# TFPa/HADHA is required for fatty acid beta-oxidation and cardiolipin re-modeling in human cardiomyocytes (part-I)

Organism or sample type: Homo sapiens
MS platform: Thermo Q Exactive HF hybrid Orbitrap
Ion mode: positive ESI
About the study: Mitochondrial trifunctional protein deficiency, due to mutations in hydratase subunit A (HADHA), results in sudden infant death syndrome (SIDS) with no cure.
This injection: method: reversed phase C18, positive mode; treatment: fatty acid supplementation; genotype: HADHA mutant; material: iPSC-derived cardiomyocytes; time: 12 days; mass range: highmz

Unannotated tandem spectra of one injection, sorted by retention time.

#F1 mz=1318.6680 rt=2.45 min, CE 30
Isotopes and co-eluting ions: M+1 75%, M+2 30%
(637.3058 999)
(682.3638 899)
(581.2413 769)
(304.2000 260)
(525.1801 250)
(659.2802 89)
(199.1570 80)
(661.1494 80)
(446.9823 69)

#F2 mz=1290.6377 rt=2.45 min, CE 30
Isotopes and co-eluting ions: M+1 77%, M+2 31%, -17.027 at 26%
(637.3054 999)
(581.2423 723)
(525.1804 238)
(337.0240 128)
(393.0865 123)
(304.2134 62)
(469.1178 28)
(637.4265 19)
(659.2814 18)
(581.1364 17)
(239.0477 17)
(710.7345 17)
(898.1553 13)
(865.7828 12)
(88.8755 11)

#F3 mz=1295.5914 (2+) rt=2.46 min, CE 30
(659.2878 999)
(73.2510 35)
(304.2153 24)
(660.2914 18)
(73.2559 12)
(164.8139 12)

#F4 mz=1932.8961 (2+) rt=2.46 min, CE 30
(659.2872 999)
(660.2901 437)
(304.2000 60)
(977.9290 44)
(73.2511 32)
(73.2556 20)
(1295.5691 17)
(304.2370 14)
(605.6027 13)
(164.8274 13)
(95.0154 11)
(247.1636 11)
(724.1503 11)
(642.7717 11)

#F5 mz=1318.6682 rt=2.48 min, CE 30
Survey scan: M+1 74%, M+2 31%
(304.2001 999)
(682.3605 918)
(637.3074 323)
(200.1714 232)
(96.0193 228)
(253.7964 217)
(148.9718 207)

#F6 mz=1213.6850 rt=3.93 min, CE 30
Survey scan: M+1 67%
(336.0664 999)
(1213.6765 517)
(900.6015 356)
(132.9871 144)
(1195.6515 97)
(226.0678 60)
(304.2134 59)
(738.5483 23)
(172.0349 20)
(104.0083 20)
(134.8468 16)
(160.9821 16)
(146.0190 16)
(318.0536 15)
(336.1034 14)
(455.1951 13)
(87.0429 13)
(130.9865 12)
(104.9916 12)
(392.1557 12)
(248.9978 12)

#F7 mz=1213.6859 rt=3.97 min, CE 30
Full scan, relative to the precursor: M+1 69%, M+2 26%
(336.0668 999)
(1213.6794 608)
(900.5985 323)
(304.2122 134)
(132.9872 118)
(1195.6604 54)
(318.0587 44)
(494.9425 28)
(569.4956 28)
(269.9118 28)
(426.4712 28)
(763.4474 27)
(212.0013 27)
(684.2374 26)
(180.0859 25)

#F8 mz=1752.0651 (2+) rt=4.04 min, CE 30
(884.6057 999)
(885.6107 536)
(1175.7024 385)
(1176.6991 255)
(886.6100 91)
(304.2157 72)
(722.5434 52)
(1177.7031 30)
(1131.7057 28)
(1176.9752 23)
(713.5693 21)
(98.2860 21)
(723.5560 20)
(1027.7781 17)
(638.1835 15)
(1120.2805 15)
(186.5088 14)
(883.1091 14)
(885.8055 14)
(120.4968 13)
(105.6136 12)

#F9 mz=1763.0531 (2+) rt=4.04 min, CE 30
(884.6061 999)
(885.6096 526)
(336.0670 393)
(1197.6812 270)
(1175.7000 269)
(1198.6881 192)
(1176.7101 191)
(304.2058 103)
(337.0708 39)
(722.5551 38)
(886.6018 37)
(98.2858 33)
(713.6511 33)
(132.9876 32)
(1179.6620 29)
(1199.6797 28)
(3247.2437 24)
(1132.7014 20)
(1636.1405 20)
(104.0082 18)
(153.3370 18)
(239.7211 18)
(82.4461 17)
(84.7070 16)
(81.6073 16)
(129.4648 16)

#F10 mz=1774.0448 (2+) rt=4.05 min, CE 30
(884.6074 999)
(336.0664 472)
(885.6102 455)
(1175.7072 306)
(1176.7043 238)
(304.1911 128)
(304.2326 97)
(1197.6730 70)
(1198.6691 60)
(886.6225 57)
(242.9687 44)
(722.5500 44)
(1249.7089 39)
(884.4235 38)
(3217.5728 37)
(713.6541 34)
(1319.2024 34)
(337.0656 32)
(1693.9100 32)
(247.3231 28)

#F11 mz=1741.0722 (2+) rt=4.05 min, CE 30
(884.6091 999)
(264.2688 921)
(885.6121 493)
(1175.7029 353)
(520.5101 317)
(1176.6990 314)
(265.2720 205)
(304.2224 90)
(682.5644 66)
(521.5172 65)
(282.2799 64)
(683.5633 53)
(1177.7025 47)
(844.6070 46)
(502.4976 42)
(1135.7118 41)
(274.0902 39)
(352.6947 39)
(252.2676 37)
(884.4211 36)
(304.1889 35)
(722.5479 34)
(3180.7332 34)
(189.3044 34)
(604.8786 34)
(1704.7468 33)
(236.3570 33)
(292.1000 31)

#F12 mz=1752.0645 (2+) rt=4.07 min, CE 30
(884.6071 999)
(885.6115 416)
(1175.7035 362)
(1176.6996 299)
(304.2144 115)
(886.6068 92)
(1177.6978 53)
(710.5408 38)
(722.5611 30)
(193.1367 27)
(88.9137 27)
(829.8828 26)
(263.8968 25)
(638.4518 24)
(119.7794 23)
(207.6838 23)
(73.8643 22)
(156.6714 21)
(85.7476 21)

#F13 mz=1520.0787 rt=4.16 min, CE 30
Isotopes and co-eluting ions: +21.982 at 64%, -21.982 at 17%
(723.5414 999)
(664.4670 598)
(540.4753 586)
(146.9819 331)
(86.0966 214)
(700.4876 150)
(304.1988 147)
(701.4909 128)
(712.3304 47)
(517.4197 44)
(184.2043 33)
(562.6842 31)
(401.6669 30)
(280.1305 30)
(439.2616 29)

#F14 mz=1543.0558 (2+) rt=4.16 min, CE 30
(540.4756 999)
(724.5439 967)
(723.5448 919)
(541.4798 773)
(664.4642 673)
(304.2101 621)
(665.4669 514)
(1543.0432 497)
(86.0961 228)
(146.9819 189)
(1035.3602 151)
(755.4904 147)
(538.8578 145)
(518.9200 145)
(282.1907 134)
(536.5187 131)
(377.3117 131)
(121.6362 122)
(449.6342 122)
(160.4142 119)
(108.3993 117)

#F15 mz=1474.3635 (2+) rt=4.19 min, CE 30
(86.0966 999)
(360.1579 943)
(304.1866 483)
(304.2271 459)
(733.3926 391)
(620.3077 362)
(261.1613 327)
(376.1863 309)
(2420.9548 304)
(249.1592 300)
(691.7604 267)
(738.6987 261)
(459.2528 257)
(104.0526 254)
(163.4822 250)
(184.0744 249)
(383.2653 249)
(279.1120 240)
(185.5638 240)
(1799.3531 238)
(1762.7280 237)
(1770.6898 233)
(334.9963 227)
(107.5761 214)

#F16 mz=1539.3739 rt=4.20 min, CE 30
(370.1792 999)
(304.1990 742)
(483.2643 740)
(257.0961 734)
(70.0654 533)
(86.0964 289)
(282.1827 226)
(191.7112 181)
(392.8922 173)
(484.2787 171)
(158.5800 164)
(183.1481 157)
(323.3701 150)
(250.0865 149)
(229.6011 144)
(147.9398 143)
(89.8462 126)

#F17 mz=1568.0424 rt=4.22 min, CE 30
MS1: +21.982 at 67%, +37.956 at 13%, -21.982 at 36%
(795.5140 999)
(457.2329 821)
(459.2505 686)
(120.9662 488)
(337.2741 436)
(304.2204 379)
(339.2899 365)
(359.2539 111)
(304.1843 102)
(262.3689 100)
(88.7720 85)
(300.5083 85)
(523.4203 81)

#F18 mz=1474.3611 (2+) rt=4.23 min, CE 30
(304.2041 999)
(184.0733 273)
(2555.7563 250)
(86.0968 246)
(2404.1680 239)
(73.0489 234)
(292.2932 222)
(1733.1547 216)
(1131.9912 211)
(264.9297 182)

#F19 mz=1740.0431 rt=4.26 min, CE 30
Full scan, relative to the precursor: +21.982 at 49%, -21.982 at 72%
(283.0191 999)
(881.5146 512)
(621.4864 195)
(304.2184 94)
(313.2733 80)
(599.5038 74)
(265.0091 23)
(286.9917 23)
(203.0528 23)
(95.0858 22)
(91.0541 17)
(392.1212 17)
(713.5999 17)
(119.0854 17)
(584.6228 17)
(603.8297 17)
(75.7985 15)
(340.3950 15)
(125.9215 15)
(158.9468 15)
(96.4032 14)
(152.2606 14)
(74.5874 14)
(161.5410 14)
(131.6543 13)

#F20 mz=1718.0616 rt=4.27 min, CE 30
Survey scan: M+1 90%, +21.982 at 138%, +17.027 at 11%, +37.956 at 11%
(599.5035 999)
(313.2736 383)
(95.0855 105)
(91.0545 92)
(304.2093 77)
(79.0542 73)
(81.0699 68)
(71.0856 66)
(105.0701 58)
(85.1013 34)
(119.0859 34)
(203.1795 31)
(109.1014 29)
(121.1013 27)
(107.0854 27)
(93.0699 26)
(83.0857 26)
(133.1008 21)
(1637.3748 21)
(239.2368 20)
(165.5306 19)
(710.6017 19)
(166.8143 18)
(97.1018 18)
(160.8996 17)
(181.3540 16)
(347.0530 16)
(183.1182 16)

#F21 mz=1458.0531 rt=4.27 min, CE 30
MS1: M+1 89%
(184.0734 999)
(754.5380 108)
(86.0964 103)
(704.5226 94)
(1458.0593 62)
(124.9998 47)
(304.2035 27)
(104.1070 10)

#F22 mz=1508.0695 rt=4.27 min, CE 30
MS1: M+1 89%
(184.0734 999)
(754.5380 166)
(86.0964 103)
(125.0001 58)
(1508.0607 26)
(304.2084 22)
(98.9839 11)
(198.0891 10)

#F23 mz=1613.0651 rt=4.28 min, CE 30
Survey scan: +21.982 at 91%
(184.0736 999)
(304.2274 166)
(304.1913 94)
(754.5421 81)
(86.0965 65)
(207.1901 56)
(755.5365 55)
(307.8273 54)
(118.9439 53)
(1094.9452 53)
(80.1019 50)
(537.0419 50)
(175.4247 48)
(84.9466 46)
(295.6943 45)
(129.2135 44)
(222.8199 43)
(145.8921 42)

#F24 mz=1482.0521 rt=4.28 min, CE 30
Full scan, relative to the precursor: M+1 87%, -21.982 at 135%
(184.0734 999)
(754.5324 109)
(86.0965 101)
(728.5198 100)
(304.2247 89)
(125.0000 39)
(1142.8411 25)
(286.9865 20)

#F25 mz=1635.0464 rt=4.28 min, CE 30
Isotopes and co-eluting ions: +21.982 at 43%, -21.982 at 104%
(776.5204 999)
(593.4548 778)
(146.9816 399)
(717.4438 307)
(86.0964 293)
(304.1975 224)
(712.4487 72)
(223.5989 59)
(333.6327 57)
(82.4950 55)

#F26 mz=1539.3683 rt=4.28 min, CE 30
(257.0962 999)
(370.1793 935)
(304.2231 909)
(86.0964 465)
(304.1856 365)
(184.0734 326)
(282.1810 278)
(70.0651 259)
(123.5117 259)
(710.5925 239)
(1442.9425 238)
(483.2578 233)
(319.5719 208)
(80.0555 201)
(132.3452 193)
(76.3850 193)
(420.3708 189)
(96.1901 185)
(94.7804 181)
(88.7308 172)

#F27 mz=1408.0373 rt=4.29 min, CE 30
(184.0734 999)
(704.5218 248)
(304.2098 93)
(86.0964 86)
(124.9997 20)
(735.4966 19)
(1063.6436 17)
(70.8813 16)

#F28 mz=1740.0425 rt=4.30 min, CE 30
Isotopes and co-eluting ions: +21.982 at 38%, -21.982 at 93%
(283.0190 999)
(881.5146 375)
(882.5153 370)
(621.4841 134)
(622.4869 102)
(304.2054 88)
(284.0228 79)
(203.0527 62)
(313.2733 57)
(91.0542 31)
(599.5007 29)
(265.0089 27)
(710.5546 25)
(881.3423 25)
(95.0854 24)
(1275.7732 23)
(331.9204 19)
(81.0702 19)
(964.3328 18)
(311.5327 18)
(809.7098 17)
(453.0175 17)
(716.1658 17)
(343.5667 16)
(594.7792 16)
(788.1784 16)
(231.0786 16)
(600.4935 16)

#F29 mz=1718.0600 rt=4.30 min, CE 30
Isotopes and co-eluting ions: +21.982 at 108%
(599.5038 999)
(313.2743 344)
(95.0857 131)
(283.0191 114)
(91.0543 106)
(105.0700 82)
(304.1968 60)
(81.0700 54)
(71.0855 51)
(85.1011 42)
(203.1787 40)
(119.0851 39)
(109.1014 38)
(1354.1346 33)
(97.1013 31)
(710.6535 31)
(133.1012 30)
(1064.1176 29)
(626.7602 27)
(79.0541 27)
(117.0697 26)
(657.9102 23)
(83.0853 22)
(84.5405 22)
(161.9162 22)

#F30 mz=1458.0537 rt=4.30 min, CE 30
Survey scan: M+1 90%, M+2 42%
(184.0734 999)
(86.0964 106)
(754.5391 78)
(704.5219 72)
(125.0001 53)
(1458.0570 46)
(304.2280 10)
